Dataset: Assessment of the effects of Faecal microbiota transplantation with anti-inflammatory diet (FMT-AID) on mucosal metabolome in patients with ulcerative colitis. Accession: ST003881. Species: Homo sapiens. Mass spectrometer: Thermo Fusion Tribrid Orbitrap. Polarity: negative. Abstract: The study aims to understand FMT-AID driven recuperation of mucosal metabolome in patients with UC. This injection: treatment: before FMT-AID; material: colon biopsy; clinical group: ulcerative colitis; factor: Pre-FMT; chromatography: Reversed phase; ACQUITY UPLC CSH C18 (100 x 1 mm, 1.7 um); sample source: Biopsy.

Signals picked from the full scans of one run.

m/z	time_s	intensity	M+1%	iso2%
619.1143	498	8.7e4	-	-
77.0394	498	8.4e4	-	-
489.0342	498	8.4e4	-	-
369.9997	498	7.2e4	-	-
239.0564	498	7.0e4	-	-
539.0492	498	6.9e4	23	-
192.7567	498	6.5e4	-	-
192.3389	498	6.5e4	-	-
193.7649	498	6.4e4	-	-
383.9790	498	6.3e4	-	-
119.0501	498	5.7e4	-	-
527.0612	498	5.7e4	-	-
189.1136	498	5.7e4	-	-
91.0018	498	5.5e4	-	-
379.9845	498	5.5e4	-	-
687.1020	498	5.4e4	-	-
321.9789	498	4.9e4	-	-
637.0872	498	4.9e4	-	-
147.0451	498	4.7e4	-	-
507.1877	498	4.3e4	-	-
346.9845	498	4.2e4	-	-
693.1186	498	4.0e4	-	-
173.5398	498	3.8e4	-	-
518.0523	498	3.8e4	-	-
532.0314	498	3.7e4	-	-
243.0334	498	3.2e4	-	-
333.0459	498	3.1e4	-	-
428.9912	498	3.1e4	-	-
307.0313	498	2.9e4	-	-
491.0300	498	2.9e4	-	-
311.9502	498	2.8e4	-	-
329.1247	498	2.8e4	-	-
293.9761	498	2.8e4	-	-
313.0002	498	2.7e4	-	-
305.0647	498	2.5e4	-	-
291.0278	498	2.3e4	-	-
207.0302	498	2.1e4	-	-
455.0839	498	2.1e4	-	-
423.9326	498	2.0e4	-	-
301.0314	498	2.0e4	-	-
261.0842	498	1.9e4	-	-
317.1145	498	1.9e4	-	-
327.0018	498	1.6e4	-	-
926.4289	498	1.5e4	-	-
190.0877	498	1.4e4	-	-
337.9845	498	1.2e4	-	-
467.0497	498	1.2e4	-	-
167.0349	498	1.2e4	-	-
303.0544	498	1.1e4	-	-
339.9989	498	1.1e4	-	-
181.0142	498	1.1e4	-	-
184.0615	498	1.1e4	-	-
90.9082	498	8.0e3	-	-
193.0602	500	9.4e4	-	-
227.0927	500	7.8e4	-	-
187.0071	500	6.8e4	-	-
197.0819	500	5.4e4	-	-
193.3458	500	5.2e4	-	-
338.9812	500	5.0e4	-	-
332.9688	500	3.5e4	-	-
322.1145	500	3.5e4	-	-
342.9771	500	3.5e4	-	-
353.0093	500	3.3e4	-	-
487.0337	500	3.3e4	-	-
379.0087	500	3.3e4	-	-
192.7549	500	3.0e4	-	-
277.0123	500	3.0e4	-	-
433.9616	500	2.9e4	-	-
359.1351	500	2.8e4	-	-
167.1078	500	2.8e4	-	-
303.0269	500	2.4e4	-	-
166.9985	500	2.2e4	-	-
136.8916	500	2.1e4	-	-
174.9926	500	1.7e4	-	-
183.0298	500	1.5e4	-	-
290.9819	500	1.4e4	-	-
202.0722	500	1.4e4	-	-
443.0068	500	1.3e4	-	-
150.0019	500	1.3e4	-	-
347.0615	500	1.2e4	-	-
299.0754	500	1.2e4	-	-
246.0625	500	1.1e4	-	-
251.0309	500	1.1e4	-	-
125.0355	500	1.0e4	-	-
297.0364	500	1.0e4	-	-
181.0507	500	1.0e4	-	-
328.9524	500	9.9e3	-	-
319.1301	500	9.8e3	-	-
229.0121	500	8.6e3	-	-
138.0277	500	7.6e3	-	-
340.9816	502	7.3e4	-	-
193.0748	502	5.8e4	-	-
231.1240	502	2.7e4	-	-
318.9971	502	2.5e4	-	-
153.0922	502	1.9e4	-	-
312.9802	502	1.5e4	-	-
260.9912	502	1.5e4	-	-
432.1816	502	1.5e4	-	-
452.9671	502	1.4e4	-	-
390.9964	504	9.9e4	15	-
125.0971	504	4.2e4	-	-
337.1233	504	1.7e4	-	-
191.0352	504	1.3e4	-	-
237.1135	505	6.0e4	-	-
545.0660	505	3.6e4	-	-
355.1038	505	2.7e4	-	-
271.0503	505	2.5e4	-	-
277.0674	505	2.3e4	-	-
607.0367	505	2.0e4	-	-
408.9690	505	1.8e4	-	-
431.2290	505	1.3e4	-	-
393.0244	505	1.2e4	-	-
397.0132	507	6.6e4	13	-
381.1071	507	3.4e4	-	-
243.1240	507	3.1e4	-	-
452.1501	507	2.9e4	-	-
213.0745	507	1.5e4	-	-
173.0078	507	1.3e4	-	-
406.9688	507	1.3e4	-	-
88.0039	507	9.6e3	-	-
141.0556	507	9.2e3	-	-
171.1027	509	8.9e4	9	-
211.0977	509	7.4e4	-	-
91.0131	509	4.1e4	-	-
458.9838	509	3.8e4	-	-
465.0006	509	1.9e4	-	-
289.1295	509	1.6e4	-	-
253.1084	509	1.3e4	-	-
255.0877	509	9.8e3	-	-
317.1508	511	2.0e4	-	-
245.1396	511	1.8e4	-	-
295.1189	511	1.0e4	-	-
217.1082	511	9.6e3	-	-
179.0714	511	6.7e3	-	-
162.0560	512	2.9e4	-	-
204.9566	512	1.9e4	-	-
174.0020	512	1.8e4	-	-
112.9990	512	1.6e4	-	-
239.0927	512	1.3e4	-	-
159.0298	512	9.0e3	-	-
256.9554	512	7.6e3	-	-
141.0192	512	7.1e3	-	-
130.9470	512	6.8e3	-	-
202.9971	514	6.4e4	-	-
677.3411	514	6.2e4	-	-
185.0819	514	4.8e4	-	-
230.9559	514	4.1e4	-	-
289.1659	514	3.9e4	-	-
266.0362	514	3.5e4	-	-
225.1133	514	2.2e4	-	-
267.1240	514	2.0e4	-	-
275.1502	514	1.9e4	-	-
294.9538	514	1.8e4	-	-
169.0142	514	1.5e4	-	-
772.3378	514	1.1e4	-	-
200.9864	514	8.4e3	-	-
201.0769	514	7.9e3	-	-
142.9288	514	7.2e3	-	-
208.9215	514	7.0e3	-	-
100.9353	514	6.9e3	-	-
129.9756	516	8.3e4	-	-
286.0947	516	7.1e4	-	-
231.0516	516	3.3e4	-	-
360.2394	516	3.0e4	-	-
172.9914	516	2.5e4	-	-
508.8766	516	2.0e4	-	-
349.9068	516	1.2e4	-	-
280.9384	516	1.1e4	-	-
311.9345	516	1.1e4	-	-
112.9723	516	9.1e3	-	-
303.9137	516	8.7e3	-	-
109.0294	516	8.0e3	-	-
174.9606	516	7.6e3	-	-
225.8975	516	7.4e3	-	-
229.8743	516	6.7e3	-	-
173.1183	518	6.7e4	-	-
199.0976	518	6.0e4	-	-
146.9611	518	4.5e4	-	-
173.9261	518	3.3e4	21	-
185.0383	518	2.2e4	-	-
244.9717	518	2.0e4	-	-
273.1346	518	1.7e4	-	-
209.0949	518	1.6e4	-	-
320.8865	518	1.3e4	-	-
205.0871	518	9.3e3	-	-
233.9307	518	9.2e3	-	-
153.0031	518	8.3e3	-	-
248.0777	518	7.9e3	-	-
114.0559	518	6.0e3	-	-
267.0440	519	5.1e4	27	-
157.0118	519	4.7e4	-	-
155.0713	519	3.6e4	-	-
301.1195	519	2.4e4	-	-
232.9148	519	1.8e4	-	-
260.9023	519	1.4e4	-	-
576.8641	519	1.3e4	-	-
319.1665	519	1.3e4	-	-
582.8810	519	1.2e4	-	-
164.9475	519	1.0e4	-	-
268.9548	519	9.2e3	-	-
